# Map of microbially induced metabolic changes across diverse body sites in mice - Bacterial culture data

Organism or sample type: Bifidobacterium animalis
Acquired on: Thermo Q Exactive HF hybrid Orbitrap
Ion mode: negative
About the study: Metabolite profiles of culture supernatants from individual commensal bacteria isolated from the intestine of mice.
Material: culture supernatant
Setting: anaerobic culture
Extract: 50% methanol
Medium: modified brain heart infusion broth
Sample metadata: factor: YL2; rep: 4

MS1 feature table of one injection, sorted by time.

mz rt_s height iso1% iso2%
229.860 236 4.6e4 - -
262.833 236 3.2e4 - -
245.817 236 3.0e4 - -
285.839 236 2.7e4 - -
274.857 236 2.3e4 - -
203.905 236 2.2e4 - -
259.900 236 2.2e4 - -
268.821 236 2.1e4 - -
169.989 236 1.9e4 - -
343.081 236 1.5e4 - -
200.880 236 1.4e4 - -
183.885 236 1.4e4 - -
271.901 236 1.2e4 - -
201.876 236 1.1e4 - -
258.923 236 1.1e4 - -
182.873 237 5.1e4 - -
185.844 237 2.9e4 - -
201.926 237 2.3e4 - -
251.851 237 1.2e4 - -
245.815 237 1.1e4 - -
187.072 238 6.5e4 - -
114.055 238 5.9e4 - -
222.810 238 5.5e4 - -
249.807 238 5.3e4 - -
184.072 238 4.5e4 - -
276.053 238 3.7e4 - -
216.087 238 3.2e4 - -
143.045 238 2.3e4 - -
260.020 238 1.9e4 - -
291.957 238 1.6e4 - -
304.046 238 1.1e4 - -
113.035 239 5.5e4 - -
128.071 239 1.3e4 - -
158.045 239 1.3e4 - -
372.095 239 1.2e4 - -
265.147 239 6.1e4 13 -
157.870 239 3.1e4 - -
264.086 239 1.0e4 - -
238.032 240 2.1e4 - -
310.095 240 1.6e4 - -
89.018 240 1.1e4 - -
318.894 240 1.1e4 - -
292.081 241 3.3e4 - -
184.061 241 3.2e4 - -
232.974 241 3.0e4 - -
178.920 241 2.5e4 - -
247.108 241 2.0e4 - -
316.897 241 1.8e4 - -
352.873 241 1.1e4 - -
201.957 241 9.3e4 - -
89.040 241 5.6e4 - -
146.045 241 4.2e4 - -
146.982 241 4.2e4 - -
248.059 241 2.4e4 - -
219.076 241 2.1e4 - -
257.818 241 1.7e4 - -
145.061 241 1.6e4 - -
352.150 241 1.5e4 - -
102.056 241 1.3e4 - -
148.979 241 1.3e4 - -
285.063 241 1.2e4 - -
334.103 241 1.2e4 - -
364.150 241 1.2e4 - -
158.053 241 1.1e4 - -
100.926 242 5.5e4 - -
210.076 242 5.3e4 - -
113.060 242 3.3e4 - -
244.849 242 1.7e4 - -
255.821 242 1.6e4 - -
246.846 242 1.6e4 - -
213.888 242 1.5e4 - -
97.931 243 2.4e4 - -
320.124 243 1.4e4 - -
101.924 243 1.2e4 - -
387.164 243 5.6e4 - -
257.113 243 3.9e4 - -
339.118 243 2.3e4 20 -
289.742 243 1.3e4 - -
296.095 243 1.2e4 - -
139.051 243 1.2e4 - -
314.171 243 1.1e4 - -
315.975 243 1.1e4 - -
158.014 243 1.1e4 - -
107.025 244 3.2e4 - -
183.040 244 3.1e4 - -
244.081 244 2.8e4 - -
387.139 244 2.1e4 - -
314.134 244 1.5e4 - -
292.092 244 1.4e4 - -
287.745 244 1.3e4 - -
275.064 244 1.2e4 - -
108.935 245 2.2e4 - -
242.854 245 1.0e4 - -
121.051 246 1.5e4 - -
201.087 247 3.3e4 - -
266.826 247 2.5e4 - -
89.019 247 1.4e4 - -
229.951 247 9.6e4 5 -
241.972 247 7.6e4 - -
249.807 247 7.5e4 - -
212.038 247 6.4e4 - -
182.873 247 5.5e4 - -
168.066 247 3.0e4 - -
374.129 247 2.8e4 - -
188.055 247 2.5e4 - -
199.977 247 2.4e4 - -
212.055 247 2.2e4 - -
439.218 247 1.8e4 - -
309.069 247 1.2e4 - -
230.951 247 1.1e4 - -
135.894 248 8.2e4 - -
421.144 248 5.6e4 19 -
222.076 248 5.5e4 - -
226.829 248 5.2e4 - -
198.022 248 3.7e4 - -
173.962 248 3.5e4 - -
172.985 248 2.5e4 - -
309.173 248 2.0e4 - -
402.139 248 1.7e4 - -
482.113 248 1.5e4 - -
182.990 248 1.5e4 - -
378.085 248 1.4e4 - -
345.118 248 1.1e4 - -
132.900 249 3.5e4 - -
232.931 249 6.0e4 - -
224.998 249 1.3e4 - -
182.009 249 1.3e4 - -
299.097 249 1.2e4 - -
364.899 249 1.0e4 - -
295.065 250 6.4e4 14 -
89.009 250 4.7e4 - -
89.040 250 3.8e4 - -
293.178 250 3.5e4 - -
179.011 250 2.9e4 - -
197.092 250 2.6e4 - -
179.100 250 2.4e4 - -
183.847 250 1.8e4 - -
215.103 250 1.4e4 - -
83.930 250 1.2e4 - -
189.952 250 1.1e4 - -
169.952 250 1.0e4 - -
353.199 250 1.0e4 - -
255.071 251 6.1e4 - -
266.826 251 4.6e4 - -
299.113 251 3.1e4 - -
137.891 251 2.3e4 - -
323.005 251 2.1e4 - -
118.926 251 1.9e4 - -
136.892 251 1.7e4 - -
230.066 251 1.3e4 - -
311.133 251 1.1e4 - -
73.029 251 1.1e4 - -
265.147 251 7.3e4 13 -
412.171 251 4.0e4 20 -
213.087 251 3.9e4 - -
96.960 251 2.5e4 - -
85.012 251 1.4e4 - -
207.038 251 1.4e4 - -
494.176 251 1.1e4 - -
265.074 252 9.4e4 15 -
191.049 252 8.7e4 7 -
85.029 252 7.8e4 - -
155.951 252 7.5e4 - -
253.043 252 5.4e4 - -
118.924 252 4.8e4 - -
125.024 252 4.3e4 - -
155.906 252 3.7e4 - -
335.002 252 3.7e4 30 -
95.013 252 3.2e4 - -
314.113 252 3.1e4 - -
197.066 252 3.1e4 - -
371.111 252 3.1e4 - -
151.996 252 2.2e4 - -
292.054 252 1.5e4 - -
243.014 252 1.3e4 - -
124.954 252 1.3e4 - -
351.092 252 1.2e4 - -
391.134 253 9.7e4 18 -
148.043 253 6.5e4 - -
409.144 253 5.3e4 - -
328.186 253 3.7e4 - -
159.896 253 3.4e4 - -
390.178 253 3.1e4 - -
227.065 253 2.9e4 - -
85.999 253 2.9e4 - -
141.066 253 2.7e4 - -
424.030 253 2.2e4 - -
284.980 253 1.9e4 - -
136.862 253 1.9e4 - -
171.885 253 1.4e4 - -
386.111 253 1.4e4 - -
508.249 253 1.3e4 - -
151.060 253 4.0e4 - -
206.048 253 3.9e4 - -
332.004 253 1.6e4 - -
181.877 253 1.3e4 - -
282.082 253 1.1e4 - -
238.038 254 7.3e4 - -
181.059 254 6.9e4 - -
263.016 254 5.3e4 - -
293.048 254 5.1e4 - -
319.982 254 4.1e4 - -
273.977 254 3.8e4 - -
121.913 254 2.5e4 - -
411.223 254 1.8e4 - -
239.996 254 1.7e4 - -
279.983 254 1.7e4 - -
185.844 254 1.5e4 - -
393.186 254 1.5e4 - -
72.017 254 1.5e4 - -
324.839 254 1.4e4 - -
169.989 254 1.4e4 - -
388.123 254 1.4e4 - -
97.029 254 1.4e4 - -
277.972 254 1.3e4 - -
258.923 254 1.3e4 - -
424.163 254 1.3e4 - -
285.037 254 1.2e4 - -
412.029 254 1.1e4 - -
216.882 254 1.1e4 - -
392.175 254 1.0e4 - -
199.880 254 9.1e4 - -
158.900 254 8.8e4 - -
266.826 254 8.2e4 - -
243.819 254 8.2e4 - -
376.163 254 6.9e4 16 36
388.186 254 6.3e4 20 -
289.830 254 5.8e4 - -
313.868 254 5.7e4 - -
162.048 254 5.0e4 - -
290.862 254 4.8e4 - -
274.857 254 4.5e4 - -
203.905 254 3.8e4 - -
206.854 254 3.7e4 - -
229.860 254 3.6e4 - -
349.932 254 3.4e4 - -
208.060 254 3.0e4 - -
259.900 254 2.8e4 - -
201.051 254 2.3e4 - -
326.926 254 2.2e4 - -
285.839 254 2.2e4 - -
201.926 254 2.2e4 - -
291.097 254 2.1e4 - -
238.020 254 2.0e4 - -
343.081 254 2.0e4 - -
159.898 254 2.0e4 - -
186.903 254 2.0e4 - -
520.249 254 1.9e4 - -
301.833 254 1.9e4 - -
214.934 254 1.9e4 - -
262.833 254 1.8e4 - -
236.894 254 1.7e4 - -
159.915 254 1.6e4 - -
392.981 254 1.6e4 - -
385.908 254 1.6e4 - -
245.816 254 1.4e4 - -
268.821 254 1.4e4 - -
98.949 254 1.4e4 - -
207.050 254 1.3e4 - -
244.908 254 1.3e4 - -
292.859 254 1.2e4 - -
267.943 254 1.2e4 - -
440.111 254 1.2e4 - -
424.147 254 1.2e4 - -
214.973 254 1.2e4 - -
239.827 254 1.1e4 - -
131.046 255 4.1e4 - -
308.097 255 2.9e4 - -
287.087 255 2.7e4 - -
301.103 255 2.6e4 - -
213.123 255 2.6e4 - -
251.851 255 1.9e4 - -
260.113 255 1.6e4 - -
399.169 255 1.5e4 - -
179.877 255 1.3e4 - -
123.911 255 1.0e4 - -
88.040 256 6.1e4 - -
311.108 256 3.3e4 - -
144.038 256 3.0e4 - -
225.913 256 1.9e4 - -
186.953 256 1.1e4 - -
468.098 256 1.1e4 - -
227.959 256 1.6e4 - -
156.951 256 1.0e4 - -
99.045 256 1.0e4 - -
179.011 257 2.7e4 - -
425.202 257 2.1e4 25 -
92.928 257 1.4e4 - -
362.902 257 1.2e4 - -
148.062 257 1.2e4 - -
148.952 258 7.3e4 - -
309.118 258 6.0e4 16 -
168.989 258 4.4e4 - -
212.978 258 3.0e4 - -
183.029 258 1.6e4 - -
139.039 258 1.5e4 - -
95.050 258 1.3e4 - -
157.871 258 6.0e4 - -
339.896 258 5.3e4 - -
102.956 258 3.9e4 - -
202.071 258 2.9e4 - -
79.957 258 1.8e4 - -
343.890 258 1.5e4 - -
350.108 258 1.2e4 - -
303.919 259 6.2e4 - -
144.959 259 3.9e4 - -
305.916 259 3.9e4 - -
104.953 259 1.3e4 - -
117.928 260 7.7e4 7 -
214.071 260 3.0e4 - -
461.107 260 2.4e4 - -
169.833 260 2.2e4 - -
283.128 260 2.2e4 - -
245.946 260 1.3e4 - -
175.957 260 1.3e4 - -
169.834 260 1.1e4 - -
134.864 260 8.3e4 - -
157.871 260 7.3e4 - -
157.870 260 5.4e4 - -
198.087 260 4.7e4 - -
341.893 260 4.6e4 - -
167.836 260 2.5e4 - -
172.946 260 2.0e4 - -
368.107 260 1.9e4 - -
197.042 260 1.3e4 - -
190.949 260 1.2e4 - -
110.933 260 1.2e4 - -
134.865 261 5.6e4 - -
136.862 261 3.1e4 - -
270.941 261 3.1e4 - -
362.874 261 2.3e4 22 -
297.078 261 1.8e4 - -
189.931 261 1.1e4 - -
101.941 261 1.1e4 - -
165.018 262 9.1e4 7 -
425.239 262 7.1e4 18 -
146.045 262 6.9e4 - -
249.807 262 5.5e4 - -
185.949 262 4.7e4 - -
121.029 262 3.8e4 - -
114.934 262 3.2e4 - -
259.129 262 3.1e4 - -
159.869 262 2.8e4 - -
237.039 262 2.7e4 - -
139.003 262 2.3e4 - -
229.915 262 1.2e4 - -
300.097 262 7.0e4 - -
314.098 262 5.5e4 13 -
89.008 262 4.5e4 - -
170.045 262 4.3e4 - -
341.095 262 2.2e4 - -
265.058 262 1.9e4 - -
287.040 262 1.8e4 - -
161.997 262 1.5e4 - -
430.028 262 1.3e4 - -
160.061 263 9.0e4 - -
128.959 263 8.0e4 - -
297.069 263 7.5e4 12 -
226.801 263 4.4e4 - -
336.080 263 3.2e4 - -
459.171 263 2.8e4 19 -
329.006 263 2.7e4 - -
238.128 263 1.9e4 - -
200.055 263 1.7e4 - -
251.064 263 1.3e4 - -
298.128 264 5.0e4 14 -
372.158 264 4.0e4 - -
514.187 264 1.4e4 - -
179.100 264 1.4e4 - -
207.050 264 1.2e4 - -
378.186 264 1.0e4 - -
262.038 264 7.0e4 10 -
366.107 264 3.4e4 - -
219.043 265 3.6e4 - -
276.076 265 3.3e4 - -
374.170 265 2.6e4 - -
346.975 265 1.6e4 - -
302.942 265 1.2e4 - -
114.055 266 9.7e4 - -
372.095 266 9.0e4 12 -
243.061 266 6.6e4 - -
171.007 266 4.9e4 - -
260.020 266 3.6e4 - -
291.957 266 3.1e4 - -
226.082 266 1.7e4 - -
280.960 266 1.6e4 - -
173.004 266 1.5e4 - -
354.871 266 1.3e4 - -
299.030 266 1.3e4 - -
274.955 266 1.2e4 - -
171.029 266 1.1e4 - -
173.025 266 1.1e4 - -
234.955 266 4.8e4 - -
247.044 266 3.0e4 - -
168.989 266 2.7e4 - -
162.982 266 1.9e4 - -
320.891 266 1.7e4 - -
118.992 266 1.3e4 - -
339.903 266 1.2e4 - -
332.990 266 1.1e4 - -
